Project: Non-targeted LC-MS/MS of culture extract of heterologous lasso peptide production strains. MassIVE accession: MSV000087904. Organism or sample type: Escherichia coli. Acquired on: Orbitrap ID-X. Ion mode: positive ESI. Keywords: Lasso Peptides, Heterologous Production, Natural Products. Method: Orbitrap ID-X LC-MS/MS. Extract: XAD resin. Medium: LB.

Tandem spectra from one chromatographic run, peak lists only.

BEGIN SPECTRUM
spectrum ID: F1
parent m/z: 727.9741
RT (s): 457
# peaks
89.0609:100.0,133.0879:57.1,87.0452:29.5,177.1151:15.5,101.0611:7.5,131.0722:5.1,129.0930:4.8,102.0689:4.2,
117.0927:4.1,147.1038:4.1,103.0768:3.4,221.1423:3.1,191.1308:3.1,90.0643:2.4,127.0772:2.3,85.0658:2.3,
134.0912:2.2,229.1590:2.1,175.0995:2.0
END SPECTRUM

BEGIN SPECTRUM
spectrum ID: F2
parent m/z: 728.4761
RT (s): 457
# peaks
89.0609:100.0,133.0880:56.1,87.0453:26.6,177.1152:14.3,101.0612:7.6,129.0931:5.1,134.0914:4.7,147.1039:4.4,
131.0724:4.2,117.0928:4.0,103.0768:4.0,90.0644:3.6,102.0690:3.5,221.1421:3.1,191.1311:2.9,85.0660:2.8,
229.1583:2.6,127.0773:2.2
END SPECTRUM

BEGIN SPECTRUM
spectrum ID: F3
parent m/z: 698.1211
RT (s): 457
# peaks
89.0609:100.0,133.0880:57.5,87.0453:31.8,177.1152:16.0,102.0690:7.7,101.0612:7.1,90.0643:5.5,134.0914:4.9,
124.0827:4.7,221.1424:4.6,229.1586:4.3,117.0928:4.1,131.0724:4.0,129.0929:3.6,85.0660:3.6,103.0769:3.1,
146.0960:2.9,147.1040:2.8,127.0775:2.3,183.1523:2.0,175.0990:2.0
END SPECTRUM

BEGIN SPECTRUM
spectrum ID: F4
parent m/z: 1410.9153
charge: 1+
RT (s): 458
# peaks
133.0869:100.0,177.1137:23.8,1410.9232:23.1,131.0712:7.7,175.0980:7.4,147.1028:6.9,221.1405:6.7,129.0919:5.0,
191.1293:4.6,283.1777:3.9,235.1557:3.7,229.1572:3.6,127.0760:3.5,279.1832:3.2,473.2816:2.9,173.1182:2.5,
219.1245:2.2,323.2072:2.1,367.2364:2.1
END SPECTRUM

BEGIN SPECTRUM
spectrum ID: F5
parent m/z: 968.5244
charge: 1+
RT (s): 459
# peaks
473.2744:100.0,376.2230:12.8,217.1335:10.6,245.1285:8.2,120.0806:6.8,342.1808:6.8,279.1706:6.4,360.1911:5.3,
397.1869:5.2,572.3430:3.9,98.0599:2.7,126.0548:2.3,195.1127:2.3,496.2536:2.1
END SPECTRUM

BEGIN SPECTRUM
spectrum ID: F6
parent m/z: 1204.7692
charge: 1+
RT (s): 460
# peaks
473.2767:100.0,1204.7683:77.7,732.5027:58.3,211.1441:46.4,310.2132:37.7,183.1491:35.5,633.4346:18.3,619.4189:17.9,
421.2823:17.1,409.2825:16.2,520.3504:15.9,376.2243:12.6,217.1337:10.0,522.3658:9.7,245.1287:9.3,324.2287:8.8,
704.5085:8.3,605.4402:8.1,423.2980:8.1,279.1711:7.5,308.1978:7.3,534.3662:6.3,360.1923:6.2,381.2872:6.2,
120.0805:5.6,378.2765:5.0,881.5505:4.6,306.2185:4.6
END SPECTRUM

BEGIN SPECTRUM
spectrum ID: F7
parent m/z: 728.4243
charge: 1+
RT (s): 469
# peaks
473.2884:100.0,376.2335:16.0,217.1391:14.0,228.1652:11.4,245.1348:11.2,120.0835:10.4,279.1779:8.4,360.2011:7.4,
192.1430:6.5,342.1902:6.0,473.2041:5.9,98.0621:5.2,256.1608:5.1,229.1604:3.6,126.0578:3.4,473.1708:3.1,
89.0616:3.0,195.1173:2.7,263.1456:2.4,220.1389:2.4,353.2164:2.3
END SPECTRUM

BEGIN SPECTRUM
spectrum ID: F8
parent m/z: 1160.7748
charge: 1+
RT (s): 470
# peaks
133.0876:100.0,147.1035:24.7,177.1145:18.0,191.1302:11.8,129.0925:8.4,131.0719:5.8,235.1576:5.7,229.1580:5.5,
583.3334:4.5,175.0988:4.1,221.1415:4.1,205.1461:4.0,279.1835:3.8,117.0922:3.7,473.2827:3.3,145.0878:3.0,
827.4328:2.9,342.1845:2.8,381.2541:2.8,337.2273:2.8,127.0767:2.6,189.1137:2.6,131.1080:2.3,297.1942:2.2,
283.1786:2.2,173.1200:2.2,293.1989:2.2,344.1835:2.2
END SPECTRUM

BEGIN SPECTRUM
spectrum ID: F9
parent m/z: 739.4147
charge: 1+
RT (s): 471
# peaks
229.1604:100.0,273.1418:86.0,301.1376:58.0,398.1931:33.5,183.1537:23.3,439.3034:12.7,229.1320:9.1,211.1494:9.0,
273.1050:7.1,206.0611:6.3,511.2793:5.0,301.0953:4.6,229.1195:3.6,89.0615:3.5,273.0885:2.9,229.1886:2.8,
183.1331:2.3,301.0760:2.1,398.1284:2.0
END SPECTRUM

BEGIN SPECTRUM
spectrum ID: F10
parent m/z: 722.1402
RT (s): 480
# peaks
89.0610:100.0,133.0881:61.5,87.0454:34.0,177.1154:18.2,101.0613:8.9,102.0691:8.6,129.0931:6.3,124.0827:5.8,
90.0644:5.7,117.0928:5.6,147.1039:5.3,221.1425:4.6,134.0915:4.4,131.0724:4.3,85.0661:4.0,191.1313:3.8,
103.0769:3.7,109.0770:3.3,146.0962:3.2,131.0907:3.0,127.0775:2.8,175.0993:2.6,153.1042:2.6,173.1205:2.5,
235.1584:2.4
END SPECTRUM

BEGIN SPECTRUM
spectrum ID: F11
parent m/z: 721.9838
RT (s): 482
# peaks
89.0609:100.0,133.0880:62.1,87.0453:35.3,177.1152:19.0,102.0690:10.9,101.0611:9.0,129.0930:6.8,124.0825:6.8,
117.0928:5.5,131.0722:4.6,221.1425:4.5,147.1039:4.4,146.0960:4.4,85.0660:4.1,103.0769:3.6,109.0769:3.5,
191.1311:3.4,90.0643:3.0,131.0905:3.0,173.1204:2.9,113.0615:2.9,134.0913:2.9,235.1587:2.7,168.1094:2.7,
175.0992:2.6,153.1043:2.0
END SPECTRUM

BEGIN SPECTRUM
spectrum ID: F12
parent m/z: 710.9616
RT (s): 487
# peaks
89.0610:100.0,133.0880:57.5,87.0453:35.9,177.1153:20.4,102.0690:12.8,124.0825:7.9,101.0612:7.1,221.1424:5.6,
129.0930:5.3,117.0928:5.2,131.0723:4.5,146.0960:4.1,85.0660:3.7,90.0644:3.6,134.0915:3.4,147.1039:2.9,
175.0997:2.9,168.1099:2.5,127.0775:2.4,103.0767:2.2,113.0614:2.1,173.1197:2.0
END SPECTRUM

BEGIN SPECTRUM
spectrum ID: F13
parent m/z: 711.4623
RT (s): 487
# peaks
89.0611:100.0,133.0882:56.1,87.0454:37.7,177.1154:18.9,102.0691:14.0,124.0826:8.7,101.0612:6.9,117.0930:6.9,
129.0930:6.0,146.0962:5.9,90.0644:5.6,103.0405:5.5,131.0724:4.8,134.0914:4.6,221.1424:4.4,85.0661:4.4,
168.1096:3.6,147.1041:3.5,113.0615:3.0,175.0995:2.5,103.0769:2.3,127.0774:2.2,191.1313:2.2
END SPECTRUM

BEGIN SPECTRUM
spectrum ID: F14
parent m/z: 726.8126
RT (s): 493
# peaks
89.0609:100.0,133.0880:60.4,87.0453:37.3,177.1152:19.3,102.0690:12.9,101.0612:10.9,129.0930:7.9,124.0825:6.2,
85.0660:6.1,117.0927:5.8,87.0635:5.8,109.0769:5.3,131.0722:4.9,131.0905:4.5,221.1425:4.5,173.1202:4.4,
147.1038:4.1,90.0644:4.1,134.0916:3.9,146.0960:3.7,191.1311:3.5,127.0773:3.5,235.1585:3.1,103.0768:3.0,
175.0995:2.5,153.1039:2.4,113.0613:2.2
END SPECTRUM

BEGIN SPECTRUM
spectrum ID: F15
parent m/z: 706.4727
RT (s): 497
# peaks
89.0609:100.0,133.0880:55.8,87.0453:31.4,177.1152:16.3,101.0611:11.3,102.0690:8.7,129.0929:6.0,147.1038:5.7,
124.0825:5.4,85.0660:4.5,131.0722:4.4,191.1310:4.4,117.0926:4.2,87.0634:4.1,221.1421:3.7,103.0769:3.7,
90.0643:3.2,134.0915:3.2,109.0769:3.0,173.1203:2.6,146.0959:2.6,131.0906:2.5,127.0771:2.4,175.0991:2.2
END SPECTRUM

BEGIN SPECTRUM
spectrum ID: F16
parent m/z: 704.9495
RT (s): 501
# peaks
89.0610:100.0,133.0882:55.6,87.0453:36.5,103.0405:15.9,563.5154:15.7,177.1153:15.1,101.0613:12.7,233.1331:11.4,
102.0690:9.3,301.2341:8.7,329.2289:7.8,261.1284:7.6,376.1945:6.9,188.1467:6.4,129.0932:6.2,147.1041:5.9,
117.0928:5.5,221.1427:4.5,131.0724:4.2,116.0723:4.0,302.2367:3.7,90.0643:3.6,134.0914:3.6,103.0768:3.6,
85.0661:3.5,124.0827:3.5,191.1315:3.4,146.0960:3.0
END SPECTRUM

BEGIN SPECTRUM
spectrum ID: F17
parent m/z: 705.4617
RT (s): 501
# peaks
89.0609:100.0,133.0880:55.0,87.0453:34.6,101.0612:22.0,103.0404:17.2,177.1152:15.4,564.5181:11.5,233.1333:7.4,
102.0690:6.8,117.0928:5.3,129.0928:5.1,301.2337:4.8,302.2364:4.7,103.0769:4.5,147.1037:4.3,85.0659:4.2,
131.0722:4.0,188.1464:3.7,261.1281:3.6,124.0824:3.5,229.1590:3.2,90.0644:3.1,116.0723:3.0,376.1938:3.0,
221.1432:2.9,134.0911:2.9,175.0990:2.8,234.1358:2.8
END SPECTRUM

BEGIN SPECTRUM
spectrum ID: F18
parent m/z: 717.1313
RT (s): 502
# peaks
89.0609:100.0,133.0880:54.4,87.0453:36.4,177.1152:15.7,101.0612:11.3,103.0404:9.8,102.0690:9.4,90.0643:6.4,
124.0825:6.2,129.0930:5.8,85.0660:5.3,117.0927:5.2,131.0722:4.9,87.0634:4.8,134.0913:4.5,221.1425:3.8,
147.1038:3.8,103.0768:3.5,175.0993:3.3,131.0905:3.1,191.1310:3.0,109.0769:3.0,173.1199:2.8,127.0772:2.7,
235.1579:2.4,229.1588:2.3,178.1186:2.2,153.1038:2.1
END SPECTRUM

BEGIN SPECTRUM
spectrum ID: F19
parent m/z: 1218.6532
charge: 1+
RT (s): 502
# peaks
1218.6570:100.0,1105.5601:16.2,133.0853:15.0,958.4921:7.3,718.3876:6.3,177.1116:3.5,619.3206:3.4,790.4486:2.7,
229.1544:2.6,473.2762:1.9,1059.5438:1.7,861.4474:1.4,147.1013:1.4,244.1302:1.2,746.3864:1.2,675.3817:1.1,
183.1491:1.0,386.1757:1.0,368.0876:1.0,169.9425:0.9,279.1764:0.9,133.0569:0.7,117.0903:0.6
END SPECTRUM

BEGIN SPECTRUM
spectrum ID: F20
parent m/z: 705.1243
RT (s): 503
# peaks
89.0609:100.0,133.0880:53.7,87.0453:36.9,177.1152:14.0,101.0612:12.4,102.0690:9.7,129.0929:6.6,117.0928:6.2,
85.0660:6.0,124.0824:5.2,87.0634:4.9,109.0769:4.6,131.0722:4.5,103.0404:3.9,103.0768:3.4,173.1203:3.1,
147.1039:3.0,127.0774:2.9,221.1423:2.8,191.1310:2.8,146.0961:2.4,564.5179:2.2,134.0915:2.1,131.0905:2.1,
175.0993:2.1,90.0644:2.0
END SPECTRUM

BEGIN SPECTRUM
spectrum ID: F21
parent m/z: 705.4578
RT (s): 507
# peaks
89.0609:100.0,133.0880:56.1,87.0452:35.7,177.1151:13.1,101.0611:11.8,102.0690:9.6,129.0929:6.0,124.0825:5.1,
117.0927:5.0,147.1038:4.9,87.0635:4.5,103.0768:4.5,131.0723:3.9,85.0660:3.9,134.0912:3.5,90.0643:3.1,
127.0773:3.1,109.0769:2.9,146.0959:2.7,191.1312:2.6,221.1422:2.4,175.0995:2.4,173.1203:2.2,131.0903:2.1,
115.0770:2.0
END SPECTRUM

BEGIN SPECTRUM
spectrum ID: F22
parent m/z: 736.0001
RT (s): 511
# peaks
89.0615:100.0,133.0888:55.6,87.0458:31.8,89.0546:16.2,101.0618:13.4,177.1162:13.3,147.1050:7.3,133.0762:7.1,
129.0938:7.1,102.0698:6.4,191.1323:6.0,103.0775:5.7,85.0665:5.5,90.0650:5.3,87.0391:5.2,87.0640:4.2,
134.0924:3.8,117.0936:3.8,131.0731:3.8,221.1437:3.6,235.1606:2.8,109.0778:2.8,103.0411:2.7,127.0780:2.7,
175.1005:2.5,131.0913:2.4,173.1212:2.2,131.1097:2.1
END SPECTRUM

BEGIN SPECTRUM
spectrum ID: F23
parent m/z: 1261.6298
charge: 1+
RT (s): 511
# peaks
1261.6268:100.0,386.1509:82.7,229.1547:53.4,358.1549:33.2,511.1979:20.5,1033.4803:19.2,483.2026:18.3,533.2184:15.2,
255.1128:12.7,658.2662:12.6,561.2136:11.6,261.1023:9.9,886.4126:9.6,376.2241:6.9,761.3650:6.5,227.1178:6.4,
414.1458:6.2,630.2715:5.7,283.1080:5.3,217.1335:4.4,120.0805:4.4,1243.6152:4.3,505.2233:3.2,473.2760:3.0,
245.1288:2.7,289.0977:2.6,340.1303:2.5,140.1752:2.5
END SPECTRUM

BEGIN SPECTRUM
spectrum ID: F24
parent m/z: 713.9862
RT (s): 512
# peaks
89.0609:100.0,133.0880:55.7,87.0453:32.1,177.1152:13.1,101.0612:11.4,129.0931:6.8,103.0768:6.4,147.1039:6.2,
102.0690:6.1,117.0928:4.9,85.0660:4.8,90.0643:4.8,131.0722:4.3,87.0635:4.3,191.1309:3.2,127.0773:2.9,
124.0825:2.9,134.0912:2.9,109.0771:2.6,221.1421:2.3,235.1569:2.2,173.1201:2.0
END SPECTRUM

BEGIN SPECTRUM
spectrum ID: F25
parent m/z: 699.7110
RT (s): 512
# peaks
89.0611:100.0,133.0882:56.9,87.0454:37.9,177.1154:19.9,102.0691:11.8,101.0613:10.5,124.0826:7.3,129.0932:6.2,
85.0661:5.6,117.0929:5.1,109.0771:4.6,131.0725:4.4,221.1426:4.0,146.0962:3.8,191.1312:3.5,131.0906:3.5,
147.1040:3.5,90.0645:3.4,173.1205:3.2,127.0775:3.1,103.0770:3.0,175.0996:2.8,134.0917:2.7,235.1586:2.6,
113.0616:2.5,153.1042:2.1,168.1100:2.1
END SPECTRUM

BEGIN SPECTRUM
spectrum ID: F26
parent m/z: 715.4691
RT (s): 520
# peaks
89.0609:100.0,133.0880:58.1,87.0452:37.1,177.1152:18.3,101.0612:12.7,129.0930:7.7,102.0690:7.6,117.0927:6.0,
85.0660:5.7,124.0825:5.4,147.1037:5.4,87.0635:4.7,103.0768:4.6,221.1422:4.5,131.0721:4.2,191.1307:4.1,
109.0768:3.7,90.0642:3.3,146.0962:2.9,173.1201:2.8,113.0614:2.7,134.0910:2.2,131.0905:2.2,153.1037:2.1,
88.0484:2.0
END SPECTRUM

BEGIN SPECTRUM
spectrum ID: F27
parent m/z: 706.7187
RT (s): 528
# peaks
89.0610:100.0,133.0881:55.8,87.0453:38.4,177.1153:20.0,101.0612:13.1,102.0691:8.6,129.0930:7.7,124.0824:6.7,
90.0644:5.7,117.0928:5.0,85.0660:4.9,147.1038:4.7,191.1311:4.5,131.0723:4.4,103.0769:4.3,221.1423:4.2,
109.0771:4.2,146.0960:3.6,134.0915:3.5,131.0906:2.9,173.1200:2.4,127.0773:2.4,235.1582:2.3,168.1092:2.3,
175.0994:2.3
END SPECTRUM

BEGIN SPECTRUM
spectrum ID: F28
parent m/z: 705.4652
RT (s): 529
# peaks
89.0609:100.0,133.0880:56.5,87.0453:35.1,177.1152:16.1,101.0612:13.5,102.0690:9.3,147.1039:6.9,129.0930:6.6,
103.0768:4.9,85.0660:4.2,117.0928:4.1,124.0825:3.4,191.1311:3.4,131.0724:3.3,173.1203:2.8,134.0919:2.8,
90.0643:2.7,109.0768:2.6,221.1427:2.6,175.0995:2.6,146.0963:2.5,127.0775:2.4,115.0774:2.2,87.0817:2.1
END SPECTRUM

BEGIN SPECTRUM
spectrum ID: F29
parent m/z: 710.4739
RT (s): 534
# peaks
89.0610:100.0,133.0880:58.8,87.0453:38.8,177.1152:17.6,101.0612:14.8,129.0931:9.4,102.0690:8.2,147.1039:7.3,
85.0660:6.7,87.0635:5.6,117.0927:5.6,191.1311:5.4,103.0769:5.3,109.0769:5.2,124.0826:4.9,90.0644:4.6,
173.1204:4.3,131.0721:4.1,134.0914:4.0,131.0904:3.8,221.1426:3.6,127.0774:3.3,146.0959:2.8,235.1582:2.4,
131.1087:2.3,175.0994:2.2,153.1040:2.1
END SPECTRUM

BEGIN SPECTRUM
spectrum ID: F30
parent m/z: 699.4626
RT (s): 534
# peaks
89.0610:100.0,133.0880:53.9,87.0453:36.6,177.1152:16.8,101.0612:14.3,102.0690:7.9,129.0930:7.3,147.1039:6.9,
85.0660:6.1,87.0635:5.4,103.0768:5.1,191.1312:4.9,117.0927:4.8,90.0644:4.5,124.0826:4.5,131.0723:4.4,
134.0914:4.4,173.1204:3.8,109.0770:3.6,221.1423:3.1,127.0774:3.0,131.0905:2.7,175.0997:2.1
END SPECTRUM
